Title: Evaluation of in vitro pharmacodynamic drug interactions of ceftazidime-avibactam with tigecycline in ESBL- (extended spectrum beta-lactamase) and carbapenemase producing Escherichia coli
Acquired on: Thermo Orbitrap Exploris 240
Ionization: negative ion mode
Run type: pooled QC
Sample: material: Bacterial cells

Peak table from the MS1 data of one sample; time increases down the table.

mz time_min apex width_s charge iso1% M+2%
393.3748 0.71 4.6e5 4 1 37 -
395.3901 0.71 4.4e5 4 - - -
437.2411 0.71 4.1e5 6 - - -
359.3174 0.71 3.6e5 4 - - -
421.4059 0.71 3.6e5 4 - - -
442.3908 0.71 3.3e5 3 - - -
619.6404 0.71 3.1e5 3 - - -
465.4319 0.71 2.9e5 5 - - -
507.4786 0.71 2.8e5 4 - - -
386.3285 0.71 2.8e5 4 - - -
401.3643 0.71 2.7e5 4 - - -
463.4527 0.71 2.7e5 3 - - -
314.0780 0.71 2.6e5 5 - - -
296.2597 0.71 2.4e5 3 - - -
410.3283 0.71 2.3e5 4 - - -
352.2136 0.71 2.3e5 7 - - -
323.2595 0.71 2.1e5 4 - - -
397.2392 0.71 2.0e5 5 - - -
459.3699 0.71 1.9e5 4 - - -
413.3278 0.71 1.9e5 3 - - -
399.3486 0.71 1.9e5 3 - - -
443.4110 0.71 1.9e5 3 - - -
445.3540 0.71 1.8e5 3 - - -
441.3951 0.71 1.8e5 4 - - -
441.3593 0.71 1.7e5 4 - - -
395.2635 0.71 1.6e5 4 - - -
328.2863 0.71 1.6e5 4 - - -
426.3597 0.71 1.6e5 3 - - -
138.8604 0.71 1.4e5 4 - - -
270.2078 0.71 1.4e5 3 - - -
250.1451 0.72 2.1e6 4 1 14 -
412.3438 0.72 6.0e5 4 - - -
423.3852 0.72 5.1e5 7 - - -
406.2355 0.72 5.1e5 6 - - -
401.3281 0.72 4.0e5 6 - - -
96.0568 0.72 3.6e5 4 - - -
387.3490 0.72 2.9e5 4 - - -
359.2809 0.72 2.8e5 5 - - -
357.3018 0.72 2.6e5 5 - - -
343.3225 0.72 2.4e5 3 - - -
370.2971 0.72 2.4e5 4 - - -
277.0096 0.72 2.4e5 4 - - -
400.3439 0.72 2.2e5 4 - - -
403.3074 0.72 2.1e5 2 - - -
459.4062 0.72 1.8e5 3 - - -
384.3128 0.72 1.7e5 4 - - -
726.5587 0.72 1.7e5 5 - - -
521.5304 0.72 1.6e5 3 - - -
385.2967 0.72 1.3e5 3 - - -
337.3116 0.73 1.5e6 6 1 20 -
389.2917 0.73 8.6e5 5 1 24 -
349.2423 0.73 6.6e5 6 - - -
317.1397 0.73 6.6e5 3 - - -
320.1620 0.73 5.2e5 4 - - -
428.3388 0.73 4.7e5 4 - - -
489.3250 0.73 4.6e5 7 - - -
408.2064 0.73 4.1e5 4 - - -
415.3072 0.73 4.0e5 4 - - -
714.5789 0.73 3.5e5 4 - - -
262.1814 0.73 3.3e5 6 - - -
435.3154 0.73 3.1e5 3 - - -
430.2637 0.73 3.1e5 4 - - -
301.2751 0.73 2.8e5 3 - - -
529.3175 0.73 2.5e5 4 - - -
403.3436 0.73 2.2e5 4 - - -
404.2197 0.73 2.0e5 3 - - -
221.1549 0.74 2.1e6 5 1 20 -
337.2059 0.74 2.0e6 5 1 21 -
353.2161 0.74 1.6e6 4 1 20 -
321.2108 0.74 1.3e6 5 - - -
309.2802 0.74 1.2e6 7 - - -
254.1400 0.74 8.9e5 4 - - -
700.4361 0.74 8.2e5 5 - - -
402.2327 0.74 8.0e5 4 - - -
714.4524 0.74 7.7e5 4 1 44 -
298.1660 0.74 6.4e5 4 - - -
381.3382 0.74 6.1e5 6 - - -
408.2147 0.74 4.8e5 5 - - -
329.2702 0.74 4.8e5 7 - - -
375.2759 0.74 3.6e5 9 - - -
387.2762 0.74 3.4e5 7 - - -
373.2603 0.74 3.3e5 7 - - -
295.1665 0.74 3.3e5 2 - - -
297.0475 0.74 3.0e5 5 - - -
761.4969 0.74 2.7e5 4 - - -
375.3122 0.74 2.6e5 4 - - -
235.1342 0.74 2.5e5 6 - - -
387.3125 0.74 2.2e5 4 - - -
371.2444 0.74 1.8e5 4 - - -
223.0286 0.75 2.0e6 4 - - -
381.2325 0.75 1.7e6 5 - - -
410.2222 0.75 1.6e6 2 - - -
379.2528 0.75 1.6e6 4 1 26 27
658.5163 0.75 1.5e6 4 1 42 -
167.1444 0.75 8.5e5 4 - - -
425.2583 0.75 7.8e5 5 - - -
565.5201 0.75 6.5e5 4 - - -
322.1662 0.75 6.5e5 3 - - -
225.1498 0.75 5.8e5 4 - - -
656.5014 0.75 5.6e5 3 - - -
417.2511 0.75 5.3e5 7 - - -
246.1501 0.75 5.1e5 5 - - -
303.2332 0.75 4.7e5 4 - - -
194.0824 0.75 4.2e5 3 - - -
412.2193 0.75 4.2e5 3 - - -
421.2999 0.75 4.1e5 4 - - -
417.2120 0.75 3.6e5 7 - - -
315.2543 0.75 3.5e5 7 - - -
623.5982 0.75 3.1e5 2 - - -
154.0637 0.75 3.1e5 5 - - -
118.9043 0.76 2.0e6 9 - - -
353.2010 0.76 1.7e6 5 1 17 -
249.1498 0.76 1.3e6 4 - - -
301.2174 0.76 1.2e6 4 - - -
134.8948 0.76 1.1e6 4 - - -
353.3067 0.76 1.0e6 6 - - -
240.0595 0.76 9.4e5 3 - - -
567.5359 0.76 7.6e5 4 - - -
377.2372 0.76 7.5e5 5 - - -
640.3998 0.76 7.0e5 4 - - -
63.8087 0.76 6.4e5 3 - - -
686.4202 0.76 6.2e5 4 - - -
191.1080 0.76 6.0e5 4 - - -
388.2248 0.76 5.0e5 6 - - -
70.8167 0.76 4.8e5 5 - - -
441.2532 0.76 4.7e5 6 - - -
314.1613 0.76 4.5e5 4 - - -
361.1878 0.76 4.4e5 7 - - -
361.2237 0.76 4.1e5 7 - - -
317.2700 0.76 4.1e5 6 - - -
397.3331 0.76 3.6e5 4 - - -
383.3538 0.76 3.6e5 7 - - -
70.3128 0.76 2.6e5 4 - - -
167.0717 0.76 2.6e5 6 - - -
116.9073 0.77 2.2e6 8 - - -
61.0182 0.77 2.0e6 24 - - -
630.4851 0.77 1.7e6 4 1 55 -
539.5049 0.77 1.6e6 4 1 39 -
351.2215 0.77 1.5e6 5 - - -
397.2272 0.77 1.1e6 4 - - -
120.9014 0.77 7.4e5 8 - - -
537.4890 0.77 7.0e5 4 1 42 -
461.2946 0.77 6.5e5 3 - - -
628.4692 0.77 4.5e5 4 - - -
525.4893 0.77 4.2e5 4 - - -
224.0281 0.77 3.3e5 6 - - -
349.2057 0.77 3.3e5 5 - - -
345.2287 0.77 3.3e5 9 - - -
469.2843 0.77 3.1e5 6 - - -
327.2546 0.77 3.0e5 5 - - -
403.2710 0.77 2.9e5 7 - - -
70.8161 0.77 2.7e5 6 - - -
235.1706 0.77 2.5e5 3 - - -
401.2186 0.77 2.4e5 7 - - -
327.2909 0.77 2.3e5 6 - - -
511.4734 0.78 1.4e6 4 1 29 -
403.2497 0.78 7.0e5 4 - - -
275.2229 0.78 5.6e5 6 - - -
195.0777 0.78 4.8e5 5 - - -
199.1342 0.78 4.5e5 4 - - -
137.0246 0.78 4.2e5 4 - - -
299.2018 0.78 3.4e5 3 - - -
285.1709 0.78 3.2e5 7 - - -
179.1079 0.78 3.2e5 6 - - -
347.2080 0.78 2.9e5 8 - - -
79.9560 0.78 2.4e5 6 - - -
347.1716 0.78 2.2e5 10 - - -
333.2650 0.78 2.1e5 6 - - -
419.2657 0.78 2.1e5 7 - - -
355.2859 0.78 2.0e5 6 - - -
347.2443 0.78 1.9e5 6 - - -
323.1688 0.79 7.4e5 6 - - -
337.1847 0.79 6.5e5 4 - - -
233.0821 0.79 6.0e5 4 - - -
509.4579 0.79 5.9e5 5 - - -
355.3223 0.79 4.7e5 5 - - -
247.1706 0.79 4.0e5 12 - - -
317.1973 0.79 3.3e5 5 - - -
357.1923 0.79 2.8e5 4 - - -
273.2075 0.79 2.8e5 7 - - -
225.7961 0.80 1.1e6 7 - - -
169.0872 0.80 8.4e5 6 - - -
283.2281 0.80 8.3e5 5 - - -
295.2279 0.80 7.7e5 6 - - -
301.1660 0.80 6.6e5 11 - - -
325.2750 0.80 5.5e5 4 - - -
251.2019 0.80 5.5e5 5 - - -
313.2751 0.80 5.3e5 5 - - -
307.2116 0.80 5.0e5 5 - - -
283.1104 0.80 4.3e5 3 - - -
321.1745 0.80 4.2e5 4 - - -
771.5181 0.80 3.9e5 7 1 57 -
301.2386 0.80 3.7e5 7 - - -
359.2079 0.80 2.7e5 7 - - -
415.2496 0.80 2.6e5 3 - - -
83.1699 0.80 2.5e5 4 - - -
275.2018 0.80 2.4e5 3 - - -
723.5085 0.80 2.0e5 5 - - -
314.7290 0.80 2.0e5 3 - - -
731.4865 0.81 9.8e5 6 1 45 -
309.1531 0.81 6.6e5 4 - - -
707.4874 0.81 6.5e5 6 - - -
787.5490 0.81 5.5e5 7 - - -
305.1796 0.81 4.3e5 7 - - -
283.1376 0.81 3.7e5 4 - - -
312.7314 0.81 2.7e5 3 - - -
315.2180 0.81 2.5e5 3 - - -
405.2137 0.81 2.5e5 6 - - -
299.2593 0.82 2.0e6 5 1 22 -
759.5175 0.82 1.7e6 5 1 44 -
705.4708 0.82 9.8e5 6 1 59 -
83.0585 0.82 5.8e5 5 - - -
149.0610 0.82 3.9e5 4 - - -
339.1640 0.82 3.5e5 4 - - -
652.4364 0.82 3.5e5 3 - - -
82.8345 0.82 3.3e5 4 - - -
663.4240 0.82 3.1e5 4 - - -
355.1953 0.82 2.8e5 3 - - -
271.1917 0.82 2.6e5 5 - - -
373.1874 0.82 2.4e5 7 - - -
227.7937 0.82 2.2e5 11 - - -
273.1346 0.82 2.0e5 5 - - -
433.2450 0.82 1.9e5 3 - - -
180.9570 0.82 1.7e5 3 - - -
293.2123 0.82 1.6e5 3 - - -
211.1705 0.83 1.1e6 6 - - -
665.4399 0.83 1.0e6 4 1 41 -
201.0140 0.83 8.4e5 5 - - -
79.9438 0.83 7.9e5 5 - - -
295.1376 0.83 6.1e5 3 - - -
341.1796 0.83 5.7e5 3 - - -
763.5128 0.83 5.4e5 4 1 58 -
80.0553 0.83 2.4e5 5 - - -
315.1452 0.83 2.3e5 4 - - -
223.1706 0.83 2.2e5 3 - - -
377.2185 0.83 2.0e5 4 - - -
255.1969 0.84 2.0e6 4 1 14 -
113.0610 0.84 1.7e6 4 - - -
271.2281 0.84 1.6e6 4 1 21 -
257.1396 0.84 7.1e5 3 - - -
297.1708 0.84 5.6e5 5 - - -
735.4824 0.84 5.3e5 4 - - -
761.4980 0.84 4.7e5 5 - - -
249.1534 0.84 4.6e5 3 - - -
247.1917 0.84 4.0e5 3 - - -
287.1866 0.84 4.0e5 8 - - -
291.1641 0.84 3.9e5 3 - - -
313.2387 0.84 3.9e5 5 - - -
223.1342 0.84 3.8e5 11 - - -
251.1291 0.84 3.6e5 4 - - -
285.2436 0.84 3.6e5 4 - - -
303.1814 0.84 3.5e5 5 - - -
285.1344 0.84 3.2e5 4 - - -
421.2454 0.84 3.2e5 10 - - -
375.2030 0.84 3.1e5 5 - - -
111.0452 0.84 3.1e5 4 - - -
325.2386 0.84 3.0e5 2 - - -
289.1659 0.84 2.9e5 6 - - -
379.2345 0.84 2.4e5 6 - - -
257.1761 0.84 2.1e5 4 - - -
153.0922 0.84 1.8e5 3 - - -
155.0716 0.85 1.8e6 4 - - -
195.1392 0.85 1.6e6 4 - - -
183.1392 0.85 8.9e5 4 - - -
305.1608 0.85 8.4e5 4 - - -
363.2032 0.85 6.6e5 4 - - -
277.1448 0.85 6.6e5 4 - - -
257.2124 0.85 6.1e5 3 - - -
99.0453 0.85 5.6e5 5 - - -
267.1967 0.85 5.6e5 4 - - -
229.1810 0.85 5.3e5 4 - - -
321.1556 0.85 5.1e5 3 - - -
241.1447 0.85 4.8e5 5 - - -
298.0249 0.85 4.6e5 3 - - -
379.1979 0.85 4.2e5 4 - - -
97.0659 0.85 4.0e5 6 - - -
195.1028 0.85 3.9e5 8 - - -
327.1638 0.85 3.7e5 3 - - -
362.2919 0.85 3.6e5 3 - - -
317.1608 0.85 3.5e5 4 - - -
255.1241 0.85 3.4e5 4 - - -
333.1558 0.85 3.2e5 3 - - -
305.1971 0.85 3.0e5 6 - - -
137.0609 0.85 2.9e5 2 - - -
321.1922 0.85 2.8e5 4 - - -
207.1392 0.85 2.8e5 3 - - -
87.0088 0.85 2.8e5 2 - - -
437.2401 0.85 2.5e5 3 - - -
303.1453 0.85 2.5e5 3 - - -
95.0503 0.85 2.2e5 3 - - -
183.1030 0.85 2.0e5 3 - - -
139.0766 0.85 2.0e5 5 - - -
279.1603 0.85 1.9e5 4 - - -
291.1451 0.85 1.9e5 4 - - -
275.1504 0.85 1.8e5 3 - - -
319.1764 0.85 1.8e5 4 - - -
435.2613 0.85 1.5e5 3 - - -
231.1248 0.85 1.4e5 6 - - -
299.1867 0.85 1.2e5 4 - - -
587.3590 0.86 2.2e6 2 - - -
220.1466 0.86 1.6e6 3 - - -
223.7986 0.86 1.5e6 9 - - -
221.8007 0.86 1.5e6 8 - - -
241.1084 0.86 1.1e6 3 - - -
269.1396 0.86 9.7e5 3 - - -
241.1812 0.86 8.3e5 3 - - -
243.1967 0.86 6.4e5 3 - - -
356.1721 0.86 5.1e5 2 - - -
124.0518 0.86 4.7e5 3 - - -
229.1447 0.86 3.9e5 6 - - -
307.1954 0.86 3.9e5 4 - - -
283.1917 0.86 3.0e5 4 - - -
259.1552 0.86 3.0e5 6 - - -
243.1603 0.86 2.8e5 3 - - -
145.0522 0.86 2.7e5 4 - - -
281.1761 0.86 2.7e5 4 - - -
243.1239 0.86 2.1e5 4 - - -
279.0906 0.86 2.1e5 3 - - -
132.0569 0.86 1.8e5 6 - - -
211.0977 0.86 1.4e5 3 - - -
295.1552 0.86 1.2e5 4 - - -
329.1528 0.87 1.5e6 2 1 24 33
728.5233 0.87 1.2e6 7 1 53 -
213.1498 0.87 9.2e5 4 - - -
227.1654 0.87 6.9e5 3 - - -
76.4999 0.87 6.8e5 2 - - -
169.1236 0.87 6.7e5 3 - - -
348.2759 0.87 4.4e5 2 - - -
129.0923 0.87 4.3e5 4 - - -
731.5425 0.87 3.0e5 9 - - -
215.1653 0.87 2.9e5 3 - - -
185.1185 0.87 2.4e5 11 - - -
315.1816 0.87 2.3e5 7 - - -
740.5230 0.87 1.8e5 5 - - -
237.1131 0.87 1.7e5 2 - - -
266.0745 0.87 1.6e5 4 - - -
756.5541 0.87 1.2e5 8 - - -
242.1764 0.88 2.0e6 3 - - -
481.2575 0.88 2.0e6 3 1 26 -
464.2786 0.88 2.0e6 2 - - -
143.1079 0.88 1.6e6 3 - - -
483.2731 0.88 1.5e6 3 - - -
249.1134 0.88 1.3e6 3 - - -
209.1549 0.88 8.6e5 5 - - -
674.4761 0.88 6.0e5 6 1 43 -
155.1079 0.88 5.4e5 3 - - -
495.2728 0.88 4.8e5 3 - - -
691.5116 0.88 4.1e5 8 - - -
177.0923 0.88 4.0e5 6 - - -
632.4293 0.88 3.7e5 4 1 54 -
263.1290 0.88 3.4e5 2 - - -
676.4927 0.88 3.3e5 7 1 52 -
173.1185 0.88 3.2e5 7 - - -
275.1403 0.88 3.2e5 3 - - -
201.1135 0.88 3.0e5 4 - - -
712.4921 0.88 2.6e5 6 - - -
201.1499 0.88 2.4e5 2 - - -
520.3045 0.88 2.4e5 3 - - -
523.3041 0.88 2.1e5 3 - - -
79.3906 0.88 2.1e5 8 - - -
169.0984 0.88 2.0e5 2 - - -
79.6144 0.88 1.6e5 3 - - -
270.2078 0.88 1.5e5 3 - - -
634.4454 0.89 8.5e5 5 1 37 -
700.4919 0.89 6.1e5 6 1 57 -
107.0365 0.89 4.0e5 5 - - -
163.9085 0.89 3.2e5 2 - - -
76.6114 0.89 1.9e5 8 - - -
175.0628 0.89 1.4e5 2 - - -
648.4607 0.89 1.4e5 4 - - -
658.4449 0.89 1.4e5 4 - - -
434.7603 0.89 9.9e4 3 - - -
134.8948 0.90 8.0e5 3 - - -
191.0200 0.90 1.8e5 6 - - -
730.5034 0.90 1.8e5 4 - - -
121.0521 0.90 1.6e5 4 - - -
313.0997 0.90 1.3e5 6 - - -
131.0365 0.90 1.1e5 2 - - -
730.5397 0.91 4.7e5 10 - - -
342.2403 0.91 2.5e5 8 - - -
217.0032 0.91 1.1e5 7 - - -
165.0228 0.92 2.9e5 11 - - -
156.9911 0.92 2.0e5 27 - - -
390.1808 0.92 1.3e5 6 - - -
354.2040 0.93 1.2e5 5 - - -
340.1883 0.94 5.6e5 8 1 14 -
129.0559 0.94 5.2e5 8 1 7 -
376.1652 0.94 4.8e5 8 1 21 30
134.8948 0.96 1.2e6 3 - - -
61.9884 0.96 1.0e6 3 - - -
141.0171 0.96 9.7e5 18 1 5 -
136.8918 0.96 3.4e5 15 - - -
249.1359 0.96 2.8e5 9 - - -
277.1229 0.96 1.9e5 8 - - -
135.8950 0.96 1.5e5 14 - - -
127.0014 0.96 1.4e5 24 - - -
243.1716 0.96 1.4e5 8 - - -
134.8663 0.97 4.7e5 25 - - -
134.8950 0.98 1.1e6 4 - - -
61.9884 0.99 1.1e6 2 - - -
